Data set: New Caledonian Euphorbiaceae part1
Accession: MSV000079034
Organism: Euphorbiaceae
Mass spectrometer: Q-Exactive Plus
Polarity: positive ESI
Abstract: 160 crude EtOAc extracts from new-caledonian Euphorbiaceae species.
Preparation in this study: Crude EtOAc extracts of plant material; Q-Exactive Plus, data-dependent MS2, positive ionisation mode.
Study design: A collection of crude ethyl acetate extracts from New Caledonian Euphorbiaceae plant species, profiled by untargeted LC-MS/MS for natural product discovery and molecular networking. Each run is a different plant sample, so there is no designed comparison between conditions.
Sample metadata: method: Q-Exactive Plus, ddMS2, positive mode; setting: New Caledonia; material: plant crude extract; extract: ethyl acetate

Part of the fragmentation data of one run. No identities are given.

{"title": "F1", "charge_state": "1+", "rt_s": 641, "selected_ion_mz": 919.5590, "data": [[475.213, 35], [531.240, 30], [535.231, 44], [547.234, 43], [548.240, 25], [549.250, 78], [579.261, 26], [581.239, 28], [607.255, 66], [608.262, 100]]}

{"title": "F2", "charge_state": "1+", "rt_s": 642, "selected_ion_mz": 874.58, "data": [[460.222, 16], [461.226, 16], [533.255, 32], [534.258, 100], [535.262, 97], [536.265, 23], [593.273, 36], [594.278, 80], [595.282, 70], [596.285, 17]]}

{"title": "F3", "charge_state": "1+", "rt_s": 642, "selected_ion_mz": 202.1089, "data": [[79.030, 6], [93.045, 6], [119.061, 2], [120.056, 19], [121.064, 6], [134.072, 5], [161.082, 100], [162.087, 6], [179.093, 4], [202.109, 16]]}

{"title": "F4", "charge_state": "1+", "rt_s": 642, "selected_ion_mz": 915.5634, "data": [[531.239, 32], [549.250, 100], [550.253, 21], [577.244, 62], [578.247, 13], [591.260, 26], [608.262, 23], [609.270, 59], [610.275, 13], [637.265, 24]]}

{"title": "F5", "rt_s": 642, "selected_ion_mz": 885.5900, "data": [[459.217, 10], [533.256, 100], [534.260, 27], [535.276, 15], [547.233, 47], [548.238, 13], [549.250, 19], [606.284, 28], [607.292, 85], [608.283, 26]]}

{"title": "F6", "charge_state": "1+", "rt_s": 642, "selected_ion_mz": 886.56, "data": [[533.256, 100], [534.260, 52], [535.251, 21], [547.233, 46], [548.237, 25], [549.249, 58], [606.285, 21], [607.292, 89], [608.277, 59], [609.270, 21]]}

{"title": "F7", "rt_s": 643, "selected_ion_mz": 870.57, "data": [[459.218, 17], [460.225, 7], [461.233, 3], [492.252, 4], [519.239, 9], [531.240, 5], [532.246, 4], [533.255, 100], [592.268, 35], [593.276, 59]]}

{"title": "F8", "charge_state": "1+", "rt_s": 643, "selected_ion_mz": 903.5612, "data": [[459.218, 33], [460.225, 100], [461.232, 32], [492.254, 67], [505.220, 30], [519.240, 67], [520.246, 34], [531.240, 25], [533.257, 31], [825.532, 26]]}

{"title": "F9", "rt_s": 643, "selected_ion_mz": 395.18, "data": [[57.071, 3], [69.070, 3], [81.070, 4], [95.086, 4], [98.097, 100], [99.100, 5], [145.101, 4], [182.154, 17], [311.117, 50], [312.121, 6]]}

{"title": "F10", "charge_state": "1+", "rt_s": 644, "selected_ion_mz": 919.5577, "data": [[485.234, 21], [503.247, 39], [504.251, 27], [515.245, 28], [531.240, 100], [532.243, 23], [549.251, 31], [559.234, 47], [591.261, 46], [608.264, 38]]}

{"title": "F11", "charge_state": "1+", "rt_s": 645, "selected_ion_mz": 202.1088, "data": [[79.029, 5], [93.045, 5], [120.056, 15], [121.064, 5], [134.071, 4], [161.082, 100], [162.088, 6], [175.098, 2], [179.093, 5], [202.109, 15]]}

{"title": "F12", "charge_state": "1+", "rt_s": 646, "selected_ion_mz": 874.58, "data": [[460.221, 15], [461.226, 17], [533.254, 36], [534.258, 100], [535.261, 91], [536.264, 19], [593.273, 34], [594.277, 76], [595.282, 68], [596.285, 15]]}

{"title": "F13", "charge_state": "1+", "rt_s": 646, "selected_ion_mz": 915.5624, "data": [[475.215, 12], [531.240, 25], [549.250, 100], [550.253, 27], [577.245, 54], [578.247, 15], [591.260, 19], [608.263, 24], [609.271, 58], [637.264, 25]]}

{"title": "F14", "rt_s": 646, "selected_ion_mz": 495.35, "data": [[226.894, 14], [285.816, 17], [291.805, 14], [308.808, 24], [317.208, 16], [318.792, 89], [325.810, 22], [336.803, 100], [363.789, 15], [381.801, 16]]}

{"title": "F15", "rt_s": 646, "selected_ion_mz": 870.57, "data": [[459.217, 16], [460.224, 7], [461.232, 3], [492.252, 4], [519.239, 9], [531.239, 6], [532.245, 5], [533.255, 100], [592.268, 37], [593.276, 63]]}

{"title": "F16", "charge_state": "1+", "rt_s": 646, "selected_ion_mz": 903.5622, "data": [[351.157, 27], [459.217, 37], [460.225, 100], [461.230, 32], [492.254, 64], [505.222, 34], [519.238, 53], [520.245, 30], [531.240, 27], [609.264, 30]]}

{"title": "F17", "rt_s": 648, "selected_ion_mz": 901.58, "data": [[531.238, 17], [535.234, 28], [547.232, 27], [548.241, 16], [563.266, 73], [564.271, 22], [607.253, 76], [608.262, 100], [622.277, 15], [623.285, 73]]}

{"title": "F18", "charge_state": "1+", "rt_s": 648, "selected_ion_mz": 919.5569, "data": [[476.259, 23], [485.233, 22], [503.245, 74], [504.248, 47], [515.243, 21], [531.240, 100], [559.234, 40], [566.252, 23], [580.262, 21], [591.262, 45]]}

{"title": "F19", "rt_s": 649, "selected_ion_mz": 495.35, "data": [[285.816, 15], [308.807, 29], [317.209, 34], [318.792, 87], [319.797, 13], [325.811, 21], [336.802, 100], [363.789, 16], [381.800, 14], [495.343, 17]]}

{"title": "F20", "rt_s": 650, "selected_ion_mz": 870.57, "data": [[459.217, 16], [460.223, 7], [492.253, 4], [519.238, 10], [531.239, 7], [532.245, 6], [533.255, 100], [591.258, 4], [592.267, 36], [593.276, 68]]}

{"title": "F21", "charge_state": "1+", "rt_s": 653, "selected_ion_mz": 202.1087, "data": [[68.050, 3], [79.030, 5], [93.045, 6], [120.056, 17], [121.064, 5], [134.071, 5], [161.082, 100], [162.087, 4], [179.093, 5], [202.109, 13]]}

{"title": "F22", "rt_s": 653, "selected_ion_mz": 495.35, "data": [[226.893, 15], [280.867, 15], [285.816, 17], [291.805, 15], [308.807, 20], [317.208, 20], [318.792, 95], [325.809, 18], [336.803, 100], [381.800, 17]]}

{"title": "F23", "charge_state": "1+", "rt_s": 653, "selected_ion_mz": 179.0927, "data": [[56.014, 29], [68.050, 8], [95.061, 27], [97.040, 19], [110.071, 9], [136.087, 14], [137.082, 100], [138.102, 10], [162.103, 9], [179.094, 13]]}

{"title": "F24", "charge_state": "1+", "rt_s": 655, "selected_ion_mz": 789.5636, "data": [[81.070, 3], [209.132, 4], [289.156, 7], [311.293, 6], [333.147, 3], [517.363, 9], [533.323, 3], [561.355, 100], [562.356, 22], [589.385, 23]]}

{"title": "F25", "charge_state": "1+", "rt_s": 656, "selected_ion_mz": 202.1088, "data": [[79.030, 4], [93.045, 5], [119.061, 3], [120.056, 17], [121.063, 4], [134.071, 4], [161.082, 100], [162.086, 6], [179.092, 6], [202.108, 13]]}

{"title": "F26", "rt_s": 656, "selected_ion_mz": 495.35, "data": [[226.893, 21], [285.815, 17], [308.807, 19], [309.815, 14], [317.210, 22], [318.792, 81], [325.810, 19], [326.817, 15], [336.803, 100], [381.801, 20]]}

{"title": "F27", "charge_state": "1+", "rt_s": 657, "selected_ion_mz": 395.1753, "data": [[57.071, 4], [81.070, 4], [95.086, 4], [98.097, 100], [99.100, 5], [145.101, 4], [159.116, 5], [182.154, 14], [311.117, 54], [312.121, 5]]}

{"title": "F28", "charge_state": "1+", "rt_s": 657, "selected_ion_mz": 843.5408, "data": [[477.264, 5], [491.206, 6], [492.209, 5], [503.244, 100], [504.247, 22], [521.254, 29], [522.258, 8], [537.249, 5], [565.244, 36], [566.247, 8]]}

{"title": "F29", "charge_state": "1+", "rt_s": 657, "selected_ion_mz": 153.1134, "data": [[59.061, 11], [70.066, 16], [95.061, 31], [109.076, 14], [110.071, 12], [111.080, 10], [111.092, 28], [112.087, 74], [136.087, 60], [153.113, 100]]}

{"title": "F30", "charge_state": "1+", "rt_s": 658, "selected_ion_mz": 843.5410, "data": [[477.264, 5], [491.207, 8], [492.211, 7], [503.244, 100], [504.247, 53], [521.255, 27], [522.259, 15], [537.253, 6], [565.244, 27], [566.248, 16]]}

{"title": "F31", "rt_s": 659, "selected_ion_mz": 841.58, "data": [[295.130, 8], [313.141, 10], [501.225, 16], [503.245, 4], [567.327, 9], [585.338, 27], [595.360, 41], [596.361, 10], [613.370, 100], [614.373, 23]]}

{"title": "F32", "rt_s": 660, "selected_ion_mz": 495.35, "data": [[285.814, 16], [308.807, 22], [317.210, 16], [318.792, 82], [319.797, 17], [325.810, 18], [336.803, 100], [337.805, 15], [363.792, 16], [381.800, 13]]}

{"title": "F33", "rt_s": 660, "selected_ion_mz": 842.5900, "data": [[477.267, 5], [491.206, 9], [492.213, 4], [501.230, 6], [503.244, 100], [521.255, 30], [537.250, 6], [565.245, 34], [613.371, 9], [614.375, 5]]}
